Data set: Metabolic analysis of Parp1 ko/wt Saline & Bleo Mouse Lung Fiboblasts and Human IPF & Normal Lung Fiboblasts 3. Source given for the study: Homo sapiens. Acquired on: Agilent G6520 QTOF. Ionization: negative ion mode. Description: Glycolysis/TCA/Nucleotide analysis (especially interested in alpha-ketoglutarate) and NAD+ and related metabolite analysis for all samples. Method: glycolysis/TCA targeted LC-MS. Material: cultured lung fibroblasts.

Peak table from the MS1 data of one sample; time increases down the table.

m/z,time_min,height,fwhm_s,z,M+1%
305.025,26.28,7.5e2,15,-,-
299.003,26.28,6.7e2,19,-,-
234.923,26.29,1.0e3,41,-,-
209.933,26.29,1.0e3,38,-,-
260.920,26.31,6.5e2,19,-,-
325.014,26.31,5.9e2,17,-,-
249.037,26.33,1.6e3,59,-,-
276.931,26.33,8.3e2,90,-,-
306.075,26.33,8.1e2,13,-,-
364.887,26.33,7.2e2,23,-,-
709.939,26.38,7.2e2,11,-,-
209.066,26.38,5.7e2,11,-,-
332.912,26.44,8.2e2,22,-,-
284.266,26.44,7.1e2,29,-,-
335.902,26.46,5.9e2,14,-,-
285.097,26.49,1.5e3,56,-,-
134.893,26.51,6.9e2,26,-,-
176.984,26.51,6.4e2,15,-,-
984.008,26.54,1.0e3,28,-,-
1048.527,26.54,6.9e2,7,-,-
152.936,26.56,6.6e2,7,-,-
116.966,26.56,6.1e2,11,-,-
119.134,26.58,1.0e3,11,-,-
143.106,26.58,6.5e2,30,-,-
1063.026,26.59,6.0e2,16,-,-
261.058,26.61,1.4e3,10,-,-
310.901,26.61,7.3e2,36,-,-
253.021,26.63,5.9e2,7,-,-
978.974,26.64,7.1e2,13,-,-
933.949,26.64,6.9e2,8,-,-
246.886,26.64,6.2e2,11,-,-
959.982,26.66,1.5e3,11,-,-
292.891,26.69,1.6e3,49,-,-
119.137,26.73,1.1e3,11,-,-
130.086,26.73,5.6e2,40,-,-
1198.126,26.76,9.1e2,5,-,-
988.988,26.76,8.4e2,7,-,-
257.818,26.76,6.5e2,23,-,-
143.108,26.76,6.1e2,12,-,-
1005.959,26.78,8.8e2,12,-,-
